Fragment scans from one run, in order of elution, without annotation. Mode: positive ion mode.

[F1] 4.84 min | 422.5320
above 70% of base peak: 149.0141
30-70%: 123.9961, 131.0016, 141.0888, 167.0222, 212.9165, 231.9092, 239.9467, 262.9678, 308.0045, 311.9431, 318.7154, 318.9935, 345.8401, 371.9615, 373.9561, 376.6936, 377.0181, 378.0146, 386.0279, 397.0248, 403.1043

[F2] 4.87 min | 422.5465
above 70% of base peak: 377.0100
30-70%: 149.0110, 165.0001, 167.0249, 227.9315, 246.9171, 269.9375, 272.9413, 274.9395, 313.1487, 331.1339, 376.7237, 392.0297
10-30%: 225.0193, 241.9357, 245.9329, 255.0691, 267.0067, 267.9824, 311.0790, 352.9344, 387.3225

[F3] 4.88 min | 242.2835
above 70% of base peak: 242.2817
10-30%: 239.1535
below 10%: 85.1016, 132.0014, 137.9711, 149.0131, 150.9935, 166.0725

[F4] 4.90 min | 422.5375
above 70% of base peak: 131.0044, 149.0113
30-70%: 112.9883, 377.0135
10-30%: 117.0904, 119.0044, 121.1013, 132.0068, 223.0453, 223.1274, 225.0114, 227.1791, 232.9955, 243.1216, 259.1332, 290.1809, 292.0189, 351.9655, 355.0089, 375.1895, 390.8014, 392.2418

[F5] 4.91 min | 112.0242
above 70% of base peak: 93.0206
10-30%: 84.0145, 99.0228
below 10%: 75.0091, 82.9813, 88.9503, 95.9898, 99.1204, 102.0267, 104.1302, 107.0107

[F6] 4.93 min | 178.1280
above 70% of base peak: 178.1246
10-30%: 119.0500, 149.0125
below 10%: 120.0534

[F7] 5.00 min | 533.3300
above 70% of base peak: 533.3333
10-30%: 89.0467, 437.2006, 460.4656, 487.3331, 489.0495
below 10%: 132.0844, 155.0672, 220.1719, 272.9391, 309.1982, 327.8405, 394.8326, 412.9505, 429.2758, 479.1507, 501.0695

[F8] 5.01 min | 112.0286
above 70% of base peak: 93.0205, 112.0289
30-70%: 99.0210
10-30%: 84.0143, 89.9404, 90.0157, 103.0182
below 10%: 90.0465, 94.0217, 106.0293

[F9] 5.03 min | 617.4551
above 70% of base peak: 540.0048
30-70%: 244.9272, 245.9346, 247.9332, 269.9372, 287.9485, 329.9580, 331.9547, 393.9717, 475.9931, 477.9904, 558.0146
10-30%: 204.9753, 212.9173, 243.9406, 246.9225, 254.9267, 268.9241, 289.9427, 290.9272, 413.9772, 415.9763

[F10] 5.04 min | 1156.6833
above 70% of base peak: 1156.6869
30-70%: 212.1656, 214.0814, 556.3370, 601.3723, 945.5240
10-30%: 165.0574, 184.1643, 213.1617, 297.1224, 299.1810, 339.2095, 371.1875, 425.2387, 442.2686, 443.2539, 538.3254, 557.3633, 669.4080, 752.4530, 946.5388, 1025.6129

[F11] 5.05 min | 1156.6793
above 70% of base peak: 1156.6797
30-70%: 212.1644, 538.3256
10-30%: 240.0976, 299.1745, 327.1673, 357.1809, 425.2413, 470.2691, 540.3439, 556.3238, 601.3609, 602.3692, 669.4291, 752.4572, 858.5032, 945.5208, 1138.6604
below 10%: 412.1511, 443.2401, 557.3384, 714.4452

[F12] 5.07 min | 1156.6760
above 70% of base peak: 1156.6757
30-70%: 556.3315
10-30%: 139.0364, 171.0772, 184.1715, 187.1088, 338.2025, 345.1716, 425.2369, 443.2476, 488.2816, 538.3235, 601.3481, 602.3755, 669.4290, 752.4620, 801.4866, 859.6849, 945.4613, 945.5519, 1045.9910, 1138.6831

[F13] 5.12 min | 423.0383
above 70% of base peak: 131.0036, 149.0149, 245.9379, 377.0157
30-70%: 87.0460, 132.0026, 133.9693, 183.9562, 208.0051, 208.8978, 211.0242, 226.8711, 227.1143, 243.0667, 247.9324, 267.9431, 300.9250, 350.8365, 358.2197, 375.8008, 376.9330
10-30%: 265.9411

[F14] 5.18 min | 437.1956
above 70% of base peak: 437.1978
10-30%: 345.0730, 414.0401
below 10%: 111.1190, 151.0164, 256.7161, 320.0130, 329.1392, 342.2461, 345.1616, 420.2468

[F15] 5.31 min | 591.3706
above 70% of base peak: 591.3726
10-30%: 324.9655, 468.1469, 545.3721, 588.7569
below 10%: 149.0149, 169.0169, 272.0647, 308.8895, 336.9577, 389.8940, 420.8521, 440.0262, 455.1781, 494.1506, 504.3147, 521.2435, 547.3632, 587.2113

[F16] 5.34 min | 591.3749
above 70% of base peak: 591.3741
10-30%: 543.2981
below 10%: 119.0457, 124.1190, 253.8989, 279.0796, 319.0139, 331.0516, 375.0948, 382.8543, 385.0545, 443.8120, 496.0324, 502.9303, 514.3663, 525.4326, 545.3456, 561.7043, 562.3383, 565.9564, 571.3626, 584.3402

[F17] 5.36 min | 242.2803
above 70% of base peak: 99.1205, 177.0220
30-70%: 141.1355, 148.9625, 204.9403, 209.9845

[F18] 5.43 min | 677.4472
above 70% of base peak: 677.4503
below 10%: 163.0169, 165.0872, 203.0559, 278.1169, 338.1477, 390.0038, 476.9661, 535.3245, 561.0688, 619.0408, 620.0461, 654.7581, 674.5300, 675.4489

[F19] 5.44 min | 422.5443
above 70% of base peak: 149.0108, 167.0247, 333.1638, 377.0175, 386.0207
30-70%: 115.0410, 117.0391, 146.1669, 179.1469, 200.1406, 210.9162, 218.0917, 303.1935, 309.9391, 320.9997, 322.9373, 327.9170, 374.7112, 393.2600, 412.9640, 420.2382

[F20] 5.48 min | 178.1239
above 70% of base peak: 178.1250
30-70%: 119.0508
10-30%: 158.1154
below 10%: 120.0520, 131.0023, 153.9406, 166.0380

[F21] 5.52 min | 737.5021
above 70% of base peak: 737.5085
10-30%: 644.0121
below 10%: 136.0722, 166.9445, 169.0227, 199.1304, 303.1397, 329.1312, 339.0650, 387.1278, 410.9794, 416.8825, 522.0529, 527.3693, 587.9774, 608.8240, 622.0327, 622.9255, 623.0247, 629.9836, 645.0081, 700.9097

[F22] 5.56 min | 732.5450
above 70% of base peak: 732.5538
30-70%: 117.0920, 233.1688
10-30%: 126.1034, 131.0688, 133.9726, 175.1366, 200.1502, 234.1838, 253.0790, 279.1118, 295.9484, 322.0035, 338.9104, 343.2435, 349.2790, 405.7775, 453.0378, 489.0112, 510.1076, 545.3717, 566.7249

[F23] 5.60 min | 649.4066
above 70% of base peak: 649.4146
below 10%: 155.0069, 230.8289, 281.0366, 309.0215, 314.8361, 317.0624, 323.2395, 338.7011, 455.3036, 500.4611, 545.3661, 547.2036, 573.0147, 602.0436, 615.1855, 629.3489, 646.0198, 647.2821

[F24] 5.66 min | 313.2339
above 70% of base peak: 313.2367
10-30%: 236.1702
below 10%: 109.0924, 139.1093, 222.1090, 232.2092, 271.1738, 292.8921, 293.2011, 311.2199

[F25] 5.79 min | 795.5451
above 70% of base peak: 795.5488
below 10%: 187.1066, 189.0431, 258.8705, 402.9116, 444.2687, 525.3789, 542.8002, 553.3377, 667.2757, 704.9974, 705.2840, 706.9609, 707.9103, 717.4195, 742.9181, 753.0078, 755.9349, 758.0779, 788.0540, 792.0629, 793.5569

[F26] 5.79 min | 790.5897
above 70% of base peak: 790.5955
30-70%: 95.0847, 175.1387, 191.0051, 223.1070, 233.1758, 244.1273, 306.6805, 375.8593, 387.1380, 411.1718, 754.0728, 787.8104
10-30%: 97.0647, 101.0983, 187.0249, 289.1721, 381.1133, 540.9907, 599.0464, 674.2538, 685.7186

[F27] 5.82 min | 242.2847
above 70% of base peak: 242.2863
below 10%: 93.0697, 117.0709, 135.0956, 240.2780

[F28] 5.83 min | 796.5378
above 70% of base peak: 407.4627, 650.1445, 682.7272, 731.9406
30-70%: 109.0643, 117.0893, 139.0728, 141.0986, 184.0740, 285.1804, 371.2439, 396.2900, 487.2577, 519.3185, 539.5450, 577.8495, 601.4365, 713.9270, 716.8015, 768.7310, 773.0060, 791.8656

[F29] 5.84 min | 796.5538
above 70% of base peak: 796.5497
below 10%: 119.0883, 167.9829, 221.1349, 229.0431, 296.2402, 383.2682, 489.3077, 622.1779, 664.9833, 668.0364, 707.0614, 707.2592, 719.0206, 728.5650, 748.0391, 754.0258, 759.0856, 761.0619, 793.9541

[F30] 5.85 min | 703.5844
above 70% of base peak: 184.0735
10-30%: 373.2300, 627.6006
below 10%: 124.9983, 222.9995, 292.1148, 359.0349, 362.9387, 391.1650, 412.8187, 548.0062, 570.0828, 594.0123, 603.0533, 609.0198, 689.9545, 697.7003, 701.4252

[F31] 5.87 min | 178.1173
above 70% of base peak: 119.0469
30-70%: 119.0252, 167.0213
10-30%: 100.9866, 144.9690

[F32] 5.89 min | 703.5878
above 70% of base peak: 184.0749
10-30%: 437.8952, 644.0153, 655.5689, 661.4386
below 10%: 86.0960, 104.1056, 139.0068, 175.1319, 176.1374, 215.1074, 308.2906, 354.9075, 371.1014, 445.1363, 454.0366, 586.0203, 600.8780, 607.2477, 613.1990, 619.2485, 639.8113

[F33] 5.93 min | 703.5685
above 70% of base peak: 184.0752
10-30%: 258.0365, 703.5706
below 10%: 125.0013, 131.9751, 185.1304, 214.0212, 520.3192, 644.0125, 659.0098

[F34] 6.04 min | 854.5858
above 70% of base peak: 854.5869
10-30%: 137.0946, 286.9953, 684.0286, 716.0189, 850.6506, 850.9926, 852.1653
below 10%: 167.9907, 183.1128, 198.8982, 526.9974, 545.4191, 850.5612

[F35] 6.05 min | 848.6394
above 70% of base peak: 848.6271
30-70%: 117.0861, 674.9942
10-30%: 107.0499, 115.0730, 118.0884, 248.1278, 295.9943, 313.2802, 384.0979, 395.0005, 467.0329, 476.0470, 579.5250, 675.1993, 712.3633, 829.6014, 831.6072

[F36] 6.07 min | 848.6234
above 70% of base peak: 175.1319, 848.6358
10-30%: 117.0901, 118.0931, 306.0026, 407.3013, 423.2791, 437.2968, 467.2138, 498.2813, 561.3592, 571.8716, 620.3978, 658.9597, 722.3694, 735.0091, 763.3210, 775.1112, 808.0064, 831.5827, 831.6539, 845.7206

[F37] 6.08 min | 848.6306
above 70% of base peak: 848.6384
30-70%: 175.1344
10-30%: 99.0813, 117.0888, 131.0829, 233.1805, 249.1493, 318.9019, 334.2760, 353.9934, 465.3395, 520.5079, 523.3981, 544.0727, 569.2721, 622.4171, 652.1485, 654.7761, 679.4561, 780.4240, 832.5871, 833.5143

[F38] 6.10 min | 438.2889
above 70% of base peak: 438.2902
10-30%: 177.1709
below 10%: 81.0722, 199.0757, 216.1088, 232.8450, 238.9184, 300.2287, 313.1985, 373.2474, 379.2148, 380.2032, 435.7830

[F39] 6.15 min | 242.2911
above 70% of base peak: 85.0669, 110.0721, 116.0338, 196.1742

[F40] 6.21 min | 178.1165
above 70% of base peak: 116.9889, 119.0486, 135.1136, 144.9902
30-70%: 131.0005

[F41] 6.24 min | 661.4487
above 70% of base peak: 661.4485
10-30%: 89.0611, 584.5756
below 10%: 177.1075, 221.1167, 319.2251, 329.1528, 343.2419, 349.8674, 404.0529, 438.0275, 439.2168, 453.2509, 556.5184, 572.2893, 610.3455, 619.3853, 658.4625, 659.4739

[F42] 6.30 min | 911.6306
above 70% of base peak: 911.6246
below 10%: 130.9477, 154.9337, 181.9515, 184.0755, 207.1201, 294.1453, 313.1829, 404.1974, 415.3422, 447.0410, 449.1707, 460.2470, 467.0458, 475.3084, 486.1074, 619.0513, 667.3824, 747.5894, 779.6019, 874.0899, 907.6517

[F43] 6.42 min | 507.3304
above 70% of base peak: 507.3323
10-30%: 90.1012
below 10%: 142.0604, 156.0714, 171.0659, 181.1007, 199.0802, 203.0682, 255.0997, 288.9976, 309.1644, 311.2959, 321.8045, 357.2838, 389.9713, 391.0826, 421.1695, 421.2288, 462.7025, 479.1434, 503.9832, 505.3224

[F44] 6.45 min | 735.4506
above 70% of base peak: 735.4474
10-30%: 87.0461, 689.4374, 690.4483, 732.5128
below 10%: 131.0281, 135.0185, 135.0798, 151.9487, 178.1163, 185.0853, 233.0599, 313.2693, 343.1577, 386.1733, 391.1876, 615.7477, 644.4553, 687.6865, 697.1277, 698.2898, 733.5073

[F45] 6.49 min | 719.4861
above 70% of base peak: 719.4961
below 10%: 80.9462, 122.0256, 147.1103, 233.0152, 261.0977, 303.0577, 307.2790, 308.2530, 309.2550, 309.3044, 311.2594, 313.2763, 371.7650, 381.2271, 389.2288, 491.0195, 530.3506, 578.5373, 593.0360, 677.4574, 717.9261

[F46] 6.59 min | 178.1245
above 70% of base peak: 178.1226
30-70%: 119.0493
10-30%: 121.0949
below 10%: 116.9929, 120.0525, 154.9456, 155.0153

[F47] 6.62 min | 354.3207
above 70% of base peak: 331.3031
30-70%: 99.0610, 313.2885, 314.2980, 349.3096
10-30%: 94.0729, 95.0858, 110.0696, 113.0266, 120.0788, 146.1122, 147.0827, 166.0839, 184.0564, 184.0762, 195.1006, 234.1862, 247.1220, 282.0174, 326.2956, 326.8552, 328.8739

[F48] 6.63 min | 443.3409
above 70% of base peak: 329.1375, 416.2934
30-70%: 165.1255, 273.1472, 297.2167, 312.2696, 337.2100, 360.8760, 439.8297, 441.0378, 441.3203

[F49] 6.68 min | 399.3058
above 70% of base peak: 399.3097
below 10%: 101.0585, 111.0487, 123.0867, 126.0554, 173.8835, 271.1170, 312.6816, 341.1228, 358.8801, 379.3121, 380.3300, 394.3095

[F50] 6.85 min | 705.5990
above 70% of base peak: 184.0743
10-30%: 703.5689
below 10%: 125.0033, 164.9175, 185.0773, 186.0726, 223.1562, 243.2940, 258.1300, 277.0838, 282.2824, 410.8655, 456.2616, 506.4034, 530.8760, 561.5107, 644.0139, 645.3837, 668.2170, 686.0094, 703.0268, 703.4361

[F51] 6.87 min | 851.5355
above 70% of base peak: 851.5306
10-30%: 317.0677, 534.3220, 805.5510
below 10%: 145.0520, 184.0652, 333.1571, 345.0002, 349.2262, 410.2462, 516.1986, 570.3604, 625.0530, 805.0023, 838.5925, 847.4730

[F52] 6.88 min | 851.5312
above 70% of base peak: 851.5358
10-30%: 87.0483, 640.3798, 805.5288, 847.6108
below 10%: 196.1060, 204.1293, 232.8607, 285.2148, 311.2510, 401.2916, 473.2759, 519.2753, 645.7154, 698.4747, 800.4915, 806.5377, 808.5231, 810.9980, 848.4604, 848.6036, 848.8217

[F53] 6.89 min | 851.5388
above 70% of base peak: 851.5330
10-30%: 805.5400
below 10%: 87.0435, 286.0674, 298.8451, 329.1519, 395.3801, 417.1187, 428.2882, 437.1925, 448.9869, 598.3457, 659.4409, 689.4526, 694.6745, 736.4140, 767.0352, 788.9853, 790.4748, 806.5402, 847.5812, 849.5553

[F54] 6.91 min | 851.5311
above 70% of base peak: 805.5338, 847.5720
30-70%: 203.1314, 213.1164, 226.1302, 242.2959, 261.0576, 262.1681, 341.2642, 342.2083, 351.0028, 362.2638, 430.9550, 494.2672, 562.3680, 582.0511, 644.9786, 740.1277, 792.3013, 806.5273, 823.9644, 848.6772

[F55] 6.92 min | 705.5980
above 70% of base peak: 184.0734
10-30%: 703.5706
below 10%: 82.9448, 86.0991, 125.0012, 130.0509, 147.1133, 159.9718, 185.0768, 186.0737, 229.1400, 235.0440, 247.2166, 267.0912, 282.2788, 313.2745, 396.9393, 441.2161, 520.2649, 566.5491, 569.3987, 644.0148

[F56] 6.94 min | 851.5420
above 70% of base peak: 851.5323
10-30%: 461.2617, 805.5120, 806.5201, 848.6157
below 10%: 120.0822, 177.1145, 232.1046, 243.0197, 286.0611, 413.8289, 475.0168, 584.3301, 607.1163, 675.0059, 712.5202, 747.4767, 753.4018, 760.5324, 781.7670, 847.5651, 848.5694

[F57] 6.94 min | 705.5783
above 70% of base peak: 184.0737
10-30%: 703.5751
below 10%: 124.9995, 125.0178, 148.1118, 184.1133, 185.0757, 235.9095, 265.9861, 287.2003, 308.2975, 434.2343, 445.2266, 532.5087, 533.4472, 600.4481, 644.9801, 664.9294, 692.5347, 702.9996

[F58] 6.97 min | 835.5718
above 70% of base peak: 835.5775
10-30%: 471.1832, 520.3461
below 10%: 289.3073, 360.1808, 399.1773, 471.2524, 559.0167, 657.5294, 773.3682, 794.9869, 807.5020, 810.0562, 833.6049

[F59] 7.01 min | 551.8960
above 70% of base peak: 117.0936, 273.1960
30-70%: 95.0868, 128.9532, 131.0709, 186.1259, 205.9190, 215.1533, 216.1445, 226.9497, 233.1744, 243.0223, 291.2083, 344.7944, 366.3700, 372.2090, 389.2438, 416.9512, 431.2098, 475.2886, 549.8336

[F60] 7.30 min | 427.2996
above 70% of base peak: 427.3014
below 10%: 115.0379, 189.0180, 228.1288, 262.8683, 266.8683, 320.1660, 337.3364, 425.3215, 425.3590

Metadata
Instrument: maXis
Study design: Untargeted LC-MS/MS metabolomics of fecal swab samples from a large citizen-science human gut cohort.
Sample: run type: blank
Title: AmericanGut3K dataset
Keywords: Fecal
